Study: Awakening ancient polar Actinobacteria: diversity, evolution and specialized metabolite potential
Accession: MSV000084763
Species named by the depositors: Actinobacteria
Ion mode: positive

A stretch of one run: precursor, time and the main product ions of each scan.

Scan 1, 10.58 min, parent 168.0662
84.9602; 100 | 102.9709; 6 | 125.9869; 43 | 143.9975; 40 |
162.0080; 7 | 168.0662; 29

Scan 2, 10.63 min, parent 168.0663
84.9602; 100 | 102.9709; 5 | 125.9869; 38 | 143.9975; 38 |
162.0085; 5 | 168.0663; 33

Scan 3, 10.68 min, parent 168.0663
84.9602; 100 | 102.9708; 5 | 125.9869; 41 | 143.9975; 39 |
162.0081; 5 | 168.0662; 35

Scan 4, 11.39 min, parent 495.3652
238.1809; 100 | 252.2585; 4 | 256.1916; 81 | 257.2474; 7 |
257.3074; 5 | 284.0672; 13 | 320.2594; 18 | 335.1906; 5 |
338.2700; 56 | 356.2808; 40 | 374.2911; 14 | 389.7921; 11 |
448.4628; 6 | 472.6646; 6

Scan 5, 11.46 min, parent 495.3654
142.9169; 5 | 148.0647; 4 | 164.8988; 5 | 178.1003; 5 |
198.1495; 11 | 216.1604; 41 | 238.1809; 98 | 252.2520; 8 |
256.1914; 100 | 257.0800; 6 | 257.2976; 7 | 284.0660; 16 |
294.1609; 5 | 320.2596; 25 | 335.2002; 6 | 338.2699; 87 |
356.2805; 68 | 363.3561; 5 | 374.2932; 13 | 375.0327; 5 |
385.8497; 4 | 385.8698; 5 | 389.7839; 14 | 418.7079; 5 |
418.7229; 5 | 448.4528; 8 | 472.6785; 7

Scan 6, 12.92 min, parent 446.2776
136.0625; 100 | 257.1913; 4 | 275.2015; 18 | 284.0671; 8 |
293.2121; 7 | 389.7732; 5

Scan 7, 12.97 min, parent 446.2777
136.0624; 100 | 275.2013; 19 | 284.0667; 8 | 293.2115; 10 |
389.7851; 6

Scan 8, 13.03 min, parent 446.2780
125.9177; 6 | 136.0625; 100 | 139.1379; 6 | 145.8816; 6 |
155.8954; 5 | 184.2197; 6 | 228.7440; 6 | 250.0133; 5 |
252.2379; 5 | 257.1908; 7 | 257.2754; 7 | 263.9326; 5 |
275.2018; 19 | 284.0672; 19 | 288.7964; 5 | 293.2125; 9 |
335.1915; 9 | 339.0194; 5 | 344.3622; 6 | 356.7309; 5 |
367.3339; 6 | 385.3499; 5 | 389.2507; 6 | 389.7785; 13 |
389.8382; 9 | 410.2538; 12

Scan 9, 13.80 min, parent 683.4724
284.0669; 7 | 335.2072; 9 | 353.2306; 100 | 371.2289; 45 |
389.8053; 5 | 565.3591; 6 | 645.7856; 5 | 647.4390; 7

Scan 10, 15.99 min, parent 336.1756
89.9293; 8 | 105.0704; 100 | 137.0792; 7 | 141.0516; 8 |
143.8742; 9 | 146.9659; 6 | 172.1668; 6 | 172.8145; 7 |
178.0511; 6 | 181.8003; 7 | 216.2104; 5 | 220.2640; 8 |
232.1128; 78 | 233.1163; 12 | 244.1141; 7 | 245.9515; 6 |
252.2599; 8 | 257.2216; 9 | 257.2987; 8 | 282.1620; 7 |
284.0673; 26 | 286.8552; 6 | 290.2475; 7 | 306.3181; 6 |
306.3268; 5 | 307.9983; 13 | 336.1758; 35

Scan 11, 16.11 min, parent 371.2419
257.2857; 5 | 284.0663; 12 | 329.1945; 100 | 330.1978; 13

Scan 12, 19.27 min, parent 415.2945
103.9168; 5 | 112.1256; 7 | 123.0669; 6 | 250.0148; 7 |
251.1373; 100 | 252.2836; 10 | 257.2550; 9 | 284.0670; 20 |
317.3924; 5 | 318.6876; 6 | 325.7654; 7 | 335.2047; 9 |
341.2889; 7 | 358.6674; 6 | 389.6741; 7 | 389.7199; 8 |
389.7679; 6 | 389.8030; 17 | 400.1984; 7

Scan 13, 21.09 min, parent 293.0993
89.9315; 5 | 95.9546; 4 | 132.0661; 29 | 143.8751; 5 |
160.0612; 100 | 161.0640; 5 | 171.8333; 4 | 193.8170; 4 |
220.0643; 4 | 247.0931; 8 | 252.2516; 5 | 257.1906; 4 |
257.2096; 5 | 284.0669; 16

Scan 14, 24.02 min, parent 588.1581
150.0795; 5 | 202.2251; 5 | 206.1656; 5 | 229.9024; 5 |
253.7238; 6 | 257.2251; 6 | 257.2455; 8 | 257.3030; 6 |
262.1546; 6 | 284.0666; 23 | 308.2123; 7 | 344.8979; 5 |
389.7965; 12 | 418.6962; 8 | 448.5338; 8 | 465.1507; 6 |
467.0847; 100 | 472.6665; 9 | 486.6864; 6 | 513.1716; 5

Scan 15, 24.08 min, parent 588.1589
201.0366; 4 | 215.2396; 5 | 221.7888; 4 | 225.0148; 5 |
249.9949; 8 | 257.2809; 5 | 276.8191; 5 | 284.0665; 18 |
298.6788; 4 | 299.3204; 5 | 348.6615; 5 | 373.4539; 7 |
389.8029; 11 | 418.6778; 8 | 448.5318; 7 | 449.4731; 5 |
458.4288; 5 | 467.0845; 100 | 506.6646; 6 | 531.9279; 5 |
534.4015; 6 | 537.7672; 6 | 550.6243; 5 | 555.8556; 5 |
585.9432; 5

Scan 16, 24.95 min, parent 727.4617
193.1622; 5 | 213.7617; 5 | 245.7979; 5 | 252.2892; 6 |
257.2352; 6 | 257.2659; 9 | 276.1159; 5 | 284.0669; 20 |
350.3003; 5 | 373.4562; 6 | 389.7984; 11 | 405.4620; 5 |
448.5119; 9 | 463.2516; 13 | 472.6620; 9 | 489.2890; 6 |
513.3560; 5 | 537.7812; 7 | 541.0030; 5 | 582.7311; 5 |
601.3232; 12 | 641.3523; 100 | 642.3564; 29 | 644.1312; 5 |
645.8589; 13 | 702.6213; 5

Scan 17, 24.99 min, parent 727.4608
190.7751; 5 | 221.0682; 5 | 252.3011; 6 | 257.3183; 6 |
284.0676; 18 | 335.1710; 7 | 336.7859; 6 | 373.4098; 5 |
373.4447; 9 | 384.1890; 6 | 389.7954; 13 | 418.6713; 7 |
421.2539; 7 | 429.3574; 6 | 441.9825; 6 | 448.5403; 9 |
463.2526; 19 | 479.2455; 6 | 500.9760; 5 | 533.0220; 6 |
547.0904; 5 | 586.1885; 8 | 597.8676; 6 | 601.3229; 17 |
641.3524; 100 | 642.3547; 29 | 645.8890; 7 | 673.1583; 5

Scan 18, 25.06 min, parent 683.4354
207.1054; 5 | 223.9178; 5 | 257.2962; 10 | 260.8266; 5 |
271.1519; 6 | 281.1475; 5 | 284.0668; 17 | 387.2983; 4 |
389.7896; 5 | 389.8141; 12 | 389.8354; 6 | 413.4314; 5 |
414.3593; 5 | 418.6965; 7 | 419.2267; 12 | 435.2185; 8 |
453.4647; 5 | 472.6691; 7 | 492.0947; 5 | 557.2943; 16 |
581.5602; 6 | 587.9204; 6 | 597.3256; 100 | 598.3284; 41 |
617.3676; 6 | 630.8068; 5 | 645.8683; 12 | 673.0165; 5

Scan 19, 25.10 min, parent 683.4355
197.8915; 4 | 238.7336; 4 | 249.7752; 5 | 257.2762; 5 |
284.0670; 17 | 297.8868; 6 | 315.1761; 6 | 373.4565; 6 |
379.3100; 4 | 389.7950; 11 | 389.9147; 4 | 419.2268; 15 |
433.4085; 5 | 435.2223; 7 | 448.4988; 8 | 463.2586; 5 |
472.6623; 6 | 480.7997; 6 | 486.1843; 5 | 557.2924; 16 |
596.9969; 5 | 597.3260; 100 | 598.3290; 27 | 611.3429; 6 |
639.5698; 4 | 645.8348; 13 | 660.3262; 5

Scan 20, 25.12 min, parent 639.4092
249.2123; 5 | 255.2571; 5 | 257.2183; 4 | 257.2651; 7 |
257.3195; 5 | 284.0671; 16 | 287.1476; 7 | 299.2284; 5 |
304.0898; 5 | 311.6754; 5 | 335.1703; 6 | 373.4516; 7 |
375.1997; 10 | 383.3937; 5 | 389.7863; 14 | 418.6772; 6 |
448.4323; 5 | 448.4955; 10 | 470.9296; 4 | 472.6501; 5 |
493.5936; 5 | 513.2695; 15 | 537.7558; 6 | 553.2997; 100 |
554.3031; 31 | 567.3174; 8 | 584.1356; 5 | 586.2321; 5

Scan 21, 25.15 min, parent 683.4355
243.1222; 7 | 257.0411; 5 | 257.2084; 6 | 257.3005; 7 |
277.0814; 5 | 284.0672; 19 | 284.3363; 5 | 302.9590; 5 |
331.1735; 12 | 356.9479; 5 | 360.9007; 5 | 378.0959; 5 |
389.8217; 15 | 418.6978; 5 | 419.2257; 24 | 435.2222; 15 |
448.4938; 6 | 452.8702; 5 | 453.8275; 5 | 472.6672; 8 |
507.3069; 6 | 557.2961; 20 | 558.2958; 7 | 558.4526; 5 |
597.3256; 100 | 598.3300; 15 | 642.6506; 5 | 645.8349; 12

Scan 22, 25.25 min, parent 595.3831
156.1661; 5 | 162.8371; 5 | 163.1212; 5 | 243.1216; 10 |
249.9955; 6 | 257.0977; 6 | 257.1616; 7 | 257.2549; 6 |
276.9919; 6 | 284.0669; 22 | 331.1738; 9 | 347.1689; 8 |
373.4500; 11 | 389.8001; 15 | 418.6771; 7 | 448.4680; 10 |
469.2417; 23 | 509.2737; 100 | 510.2775; 25 | 516.4178; 5 |
523.2930; 9 | 575.7286; 5 | 586.2328; 5

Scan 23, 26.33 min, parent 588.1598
257.2321; 4 | 257.2663; 4 | 257.2887; 6 | 257.3047; 5 |
284.0672; 15 | 294.1879; 4 | 315.2008; 4 | 335.1310; 5 |
373.4014; 6 | 377.9962; 5 | 389.7765; 9 | 389.8108; 5 |
389.8277; 6 | 438.0225; 4 | 448.4378; 5 | 467.0846; 100 |
468.0873; 6 | 503.2455; 4 | 573.4539; 5

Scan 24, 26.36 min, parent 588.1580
249.9747; 4 | 252.2533; 4 | 256.7394; 4 | 265.3282; 5 |
284.0668; 14 | 335.1496; 5 | 373.4213; 5 | 389.7409; 4 |
389.8303; 8 | 467.0847; 100 | 468.0864; 8 | 473.1172; 4 |
483.1148; 4

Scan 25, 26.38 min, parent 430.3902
284.0675; 7 | 311.2953; 100 | 312.2985; 16 | 389.7807; 6

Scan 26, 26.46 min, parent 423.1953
106.0943; 5 | 112.8902; 5 | 117.0464; 5 | 143.0922; 5 |
161.8929; 5 | 224.0303; 4 | 256.7176; 6 | 257.2402; 8 |
275.1051; 77 | 276.1094; 7 | 284.0672; 18 | 300.2240; 5 |
303.1365; 100 | 304.1396; 12 | 316.7019; 5 | 328.3759; 5 |
364.8792; 5 | 382.2906; 5 | 389.7805; 6 | 389.7888; 6 |
389.8012; 5

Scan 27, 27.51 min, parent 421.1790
125.9073; 7 | 133.0654; 37 | 146.1788; 8 | 193.9087; 6 |
233.1143; 6 | 257.0876; 7 | 257.3253; 9 | 277.1596; 100 |
278.1633; 12 | 284.0668; 24 | 299.1418; 18 | 307.1525; 6 |
318.2181; 6 | 389.8027; 17 | 396.1525; 6

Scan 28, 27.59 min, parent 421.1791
111.1086; 7 | 112.1181; 8 | 124.9619; 6 | 131.0499; 22 |
133.0654; 21 | 143.8721; 6 | 150.0656; 6 | 171.9965; 6 |
199.9687; 6 | 230.9650; 6 | 237.8876; 6 | 256.7958; 7 |
257.2579; 7 | 257.2717; 11 | 277.1595; 100 | 278.1635; 14 |
284.0664; 21 | 299.1429; 11 | 303.2219; 6 | 312.0456; 6 |
351.9550; 6 | 373.4466; 6 | 375.2118; 7 | 384.2963; 5 |
389.7708; 9 | 389.7892; 11 | 389.8141; 8 | 418.6713; 8

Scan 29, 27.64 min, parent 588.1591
228.7389; 5 | 257.2368; 6 | 257.2724; 6 | 277.0858; 4 |
284.0671; 12 | 389.7969; 10 | 467.0846; 100 | 500.2620; 5 |
573.9385; 4 | 586.0643; 4

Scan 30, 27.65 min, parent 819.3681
228.7343; 5 | 252.2739; 6 | 257.2515; 5 | 284.0670; 14 |
389.8062; 11 | 418.6862; 5 | 421.1785; 100 | 448.4819; 6 |
472.6570; 4 | 553.9750; 4 | 602.0192; 5 | 634.7351; 4 |
645.8123; 8 | 730.7708; 4 | 777.7844; 4 | 809.4771; 4

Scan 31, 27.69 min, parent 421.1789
110.8422; 6 | 122.9689; 5 | 131.0498; 30 | 133.0656; 16 |
162.7997; 5 | 193.8212; 6 | 210.0685; 6 | 227.8817; 6 |
249.9865; 7 | 252.2650; 7 | 256.8122; 6 | 277.1595; 100 |
278.1630; 20 | 281.2796; 5 | 284.0666; 19 | 299.1420; 17 |
323.9290; 6 | 372.4294; 6 | 385.2457; 6 | 389.7963; 13 |
389.8352; 6 | 404.2126; 6 | 418.6578; 8

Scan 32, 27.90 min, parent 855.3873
230.2389; 4 | 234.8591; 4 | 252.2590; 5 | 284.0672; 15 |
389.8238; 10 | 419.1840; 4 | 439.1890; 100 | 448.4632; 6 |
547.9138; 5 | 586.2000; 4 | 645.7849; 10 | 840.1859; 6

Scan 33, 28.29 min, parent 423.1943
112.0983; 6 | 133.0655; 48 | 147.1763; 6 | 163.9333; 5 |
210.0636; 6 | 240.1523; 5 | 240.2368; 6 | 247.8496; 6 |
252.2205; 10 | 257.3207; 6 | 279.1752; 100 | 280.1782; 9 |
284.0660; 23 | 294.0922; 7 | 299.1398; 6 | 300.1436; 14 |
301.1575; 23 | 373.4526; 10 | 389.7878; 9 | 389.8276; 9 |
397.1831; 6

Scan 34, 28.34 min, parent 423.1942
133.0654; 57 | 279.1750; 100 | 280.1784; 13 | 284.0672; 7 |
300.1453; 4 | 301.1572; 19 | 389.7754; 6

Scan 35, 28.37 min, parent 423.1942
133.0654; 50 | 279.1750; 100 | 280.1786; 17 | 284.0670; 6 |
301.1572; 20 | 365.1956; 5

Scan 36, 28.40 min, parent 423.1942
133.0654; 57 | 279.1751; 100 | 280.1783; 12 | 284.0667; 6 |
301.1575; 21 | 319.1682; 5

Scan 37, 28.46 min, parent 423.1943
133.0654; 52 | 134.0690; 6 | 279.1750; 100 | 280.1786; 15 |
284.0665; 8 | 301.1569; 25 | 302.1606; 5 | 365.1949; 13 |
389.7853; 6

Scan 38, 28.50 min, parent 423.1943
133.0655; 54 | 134.0690; 6 | 257.3056; 4 | 279.1752; 100 |
280.1783; 18 | 284.0670; 8 | 301.1575; 21 | 365.1950; 11 |
389.8028; 6

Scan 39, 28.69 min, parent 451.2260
252.2964; 6 | 257.2624; 5 | 268.8605; 4 | 284.0670; 17 |
303.1364; 46 | 304.1399; 100 | 331.1669; 7 | 375.1718; 4 |
389.7482; 6 | 389.7889; 8 | 394.9099; 4 | 397.4044; 4 |
448.5263; 5

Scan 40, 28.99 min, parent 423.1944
279.1751; 36 | 284.0667; 4 | 301.1572; 100 | 302.1607; 9 |
319.1680; 10

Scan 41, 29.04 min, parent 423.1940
279.1750; 33 | 280.1791; 5 | 284.0669; 7 | 301.1572; 100 |
302.1609; 11 | 319.1677; 10 | 389.8026; 6

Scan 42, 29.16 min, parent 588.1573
228.7527; 4 | 257.2896; 7 | 284.0669; 16 | 389.7999; 12 |
418.7232; 6 | 437.4403; 4 | 448.4335; 4 | 467.0845; 100 |
472.7012; 5 | 535.6625; 4 | 537.8244; 4

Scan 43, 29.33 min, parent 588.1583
252.2417; 5 | 257.3062; 4 | 284.0667; 14 | 389.7255; 6 |
389.7735; 5 | 389.7891; 6 | 418.7166; 5 | 448.4407; 5 |
467.0843; 100 | 472.6966; 5 | 567.4005; 5

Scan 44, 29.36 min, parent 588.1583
158.8419; 4 | 257.2422; 5 | 284.0672; 14 | 383.0871; 5 |
389.7590; 11 | 389.8023; 7 | 418.6989; 8 | 467.0845; 100 |
468.0881; 15 | 472.6716; 5 | 528.1273; 4 | 582.8257; 5

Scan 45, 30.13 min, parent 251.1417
65.9809; 6 | 68.1006; 4 | 88.8841; 5 | 89.9414; 8 |
104.0711; 14 | 125.9071; 9 | 140.0983; 5 | 147.0818; 19 |
147.1931; 5 | 148.0783; 72 | 153.2018; 5 | 162.9788; 6 |
173.0181; 6 | 186.0939; 9 | 203.1084; 21 | 204.1045; 100 |
215.1216; 6

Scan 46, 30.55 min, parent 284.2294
134.0971; 100 | 135.1004; 81 | 171.1004; 6 | 210.1287; 6 |
211.1303; 16 | 211.1382; 11 | 212.1397; 58 | 213.1427; 4 |
248.2463; 5 | 284.2295; 4

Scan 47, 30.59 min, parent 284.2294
134.0971; 100 | 135.1004; 86 | 171.1005; 5 | 210.1286; 8 |
211.1303; 14 | 211.1379; 11 | 212.1397; 57 | 248.2462; 5 |
284.2292; 4

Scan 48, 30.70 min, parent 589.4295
156.0643; 5 | 165.1897; 5 | 190.0763; 5 | 204.0929; 6 |
232.8492; 5 | 249.9895; 5 | 252.2710; 8 | 257.2466; 9 |
257.2647; 7 | 280.1273; 6 | 284.0670; 19 | 291.3112; 5 |
297.1244; 6 | 311.7088; 6 | 322.0963; 5 | 389.7695; 14 |
389.7897; 9 | 441.9521; 5 | 448.4851; 7 | 467.0845; 100 |
468.0886; 16 | 502.3133; 6 | 542.0732; 5 | 545.4922; 5 |
555.9373; 5 | 560.3587; 5 | 584.3528; 5

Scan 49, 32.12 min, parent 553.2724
140.0465; 6 | 151.9435; 6 | 163.0048; 6 | 197.9747; 6 |
249.9365; 5 | 250.2470; 7 | 256.7171; 7 | 257.3035; 8 |
281.0725; 5 | 284.0667; 20 | 326.9909; 5 | 332.8664; 6 |
346.8636; 6 | 373.4431; 6 | 383.8086; 5 | 389.7672; 7 |
389.7867; 5 | 389.8069; 12 | 423.0598; 5 | 431.2357; 100 |
432.2388; 31 | 442.8698; 7 | 448.5109; 10

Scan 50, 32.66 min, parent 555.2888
284.0667; 8 | 389.8103; 5 | 433.2513; 100 | 434.2549; 27 |
448.4840; 4

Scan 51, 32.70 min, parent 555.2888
284.0668; 12 | 389.8005; 8 | 433.2512; 100 | 434.2545; 24
